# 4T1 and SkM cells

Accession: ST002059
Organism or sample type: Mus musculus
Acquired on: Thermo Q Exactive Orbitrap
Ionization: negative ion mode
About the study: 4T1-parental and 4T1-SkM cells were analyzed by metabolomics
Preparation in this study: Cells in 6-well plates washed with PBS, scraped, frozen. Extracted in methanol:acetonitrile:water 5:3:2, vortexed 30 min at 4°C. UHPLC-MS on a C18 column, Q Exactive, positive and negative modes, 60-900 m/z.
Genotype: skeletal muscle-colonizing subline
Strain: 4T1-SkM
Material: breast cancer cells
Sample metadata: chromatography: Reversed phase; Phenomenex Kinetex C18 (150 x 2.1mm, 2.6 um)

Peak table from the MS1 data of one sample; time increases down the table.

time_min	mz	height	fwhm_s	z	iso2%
1.97	157.900	5.7e4	8	-	-
1.97	309.171	3.6e4	2	-	-
1.97	421.263	3.1e4	11	-	-
1.97	235.170	2.8e4	2	-	-
1.97	412.171	2.2e4	11	-	-
1.97	357.247	1.7e4	13	-	-
1.97	407.283	1.7e4	14	-	-
1.97	343.107	1.4e4	8	-	-
1.97	359.263	9.9e3	13	-	-
1.97	325.166	8.4e3	3	-	-
1.97	158.900	7.5e3	8	-	-
1.97	788.581	7.4e3	7	-	-
1.97	125.034	4.4e3	2	-	-
1.98	247.044	6.2e4	1	-	-
1.98	293.050	4.6e4	1	-	-
1.98	443.196	4.5e4	11	1	-
1.98	329.288	4.1e4	7	-	-
1.98	267.109	3.3e4	11	-	-
1.98	779.564	2.3e4	10	-	-
1.98	455.269	2.0e4	37	1	-
1.98	281.125	1.6e4	10	-	-
1.98	277.145	1.5e4	2	-	-
1.98	381.196	1.0e4	7	-	-
1.98	339.236	8.8e3	5	-	-
1.98	384.177	7.6e3	11	-	-
1.98	355.089	7.5e3	7	-	-
1.98	439.273	7.0e3	2	-	-
1.98	876.507	6.5e3	5	-	-
1.98	217.853	6.0e3	9	-	-
1.98	810.528	5.4e3	4	-	-
1.98	521.390	5.2e3	8	-	-
1.98	507.157	5.2e3	5	-	-
1.98	130.956	4.6e3	5	-	-
1.98	433.152	3.7e3	2	-	-
1.98	285.207	1.7e4	5	-	-
1.98	503.163	1.0e4	10	1	-
1.98	297.244	9.6e3	6	-	-
1.98	253.217	9.6e3	11	-	-
1.98	413.166	9.4e3	10	-	-
1.98	163.039	9.1e3	2	-	-
1.98	343.268	8.9e3	11	-	-
1.98	404.255	7.7e3	8	-	-
1.98	256.846	4.8e3	4	-	-
1.98	417.090	4.7e3	3	-	-
1.98	120.037	4.6e3	4	-	-
1.98	333.112	4.4e3	5	-	-
1.99	419.152	4.3e4	16	1	39
1.99	221.103	4.3e4	4	-	-
1.99	391.289	3.8e4	32	-	-
1.99	371.138	3.0e4	9	1	-
1.99	216.853	3.0e4	9	-	-
1.99	229.181	2.6e4	3	-	-
1.99	489.147	2.3e4	8	-	-
1.99	417.268	2.0e4	11	-	-
1.99	446.170	1.7e4	16	-	-
1.99	435.279	1.7e4	7	1	-
1.99	155.107	1.5e4	8	-	-
1.99	241.217	1.4e4	16	-	-
1.99	161.913	1.2e4	11	-	-
1.99	353.209	1.1e4	27	-	-
1.99	427.201	8.7e3	9	-	-
1.99	174.886	7.8e3	8	-	-
1.99	178.880	7.8e3	8	-	-
1.99	422.266	7.2e3	8	-	-
1.99	795.551	6.2e3	7	-	-
1.99	467.251	5.5e3	6	-	-
1.99	201.906	4.3e3	4	-	-
1.99	94.924	3.7e3	5	-	-
1.99	277.051	3.5e3	4	-	-
2.00	282.208	7.4e4	6	1	-
2.00	405.268	7.1e4	8	1	-
2.00	419.284	2.2e4	13	-	-
2.00	166.050	2.0e4	3	-	-
2.00	191.107	1.8e4	2	-	-
2.00	390.278	1.6e4	16	-	-
2.00	295.191	6.4e3	2	-	-
2.00	347.094	5.2e3	5	-	-
2.00	239.165	5.1e3	7	-	-
2.01	179.071	2.5e4	2	-	-
2.01	473.182	7.5e3	4	-	-
2.01	92.927	7.1e3	5	-	-
2.01	281.176	6.0e3	4	-	-
2.02	237.149	2.9e4	2	-	-
2.02	271.192	1.8e4	2	-	-
2.02	299.186	1.1e4	3	-	-
2.02	193.086	7.9e3	3	-	-
2.02	361.240	5.4e3	2	-	-
2.03	223.028	4.7e4	3	-	-
2.03	286.203	4.1e4	2	-	-
2.03	241.056	2.6e4	2	-	-
2.03	167.107	1.9e4	2	-	-
2.03	272.187	1.5e4	2	-	-
2.03	285.065	1.2e4	2	-	-
2.03	357.229	4.5e3	2	-	-
2.03	445.187	2.8e4	2	-	-
2.03	229.144	1.5e4	3	-	-
2.03	177.091	3.5e3	3	-	-
2.04	331.249	4.2e3	6	-	-
2.04	870.623	2.6e3	5	-	-
2.05	239.129	6.9e4	3	-	-
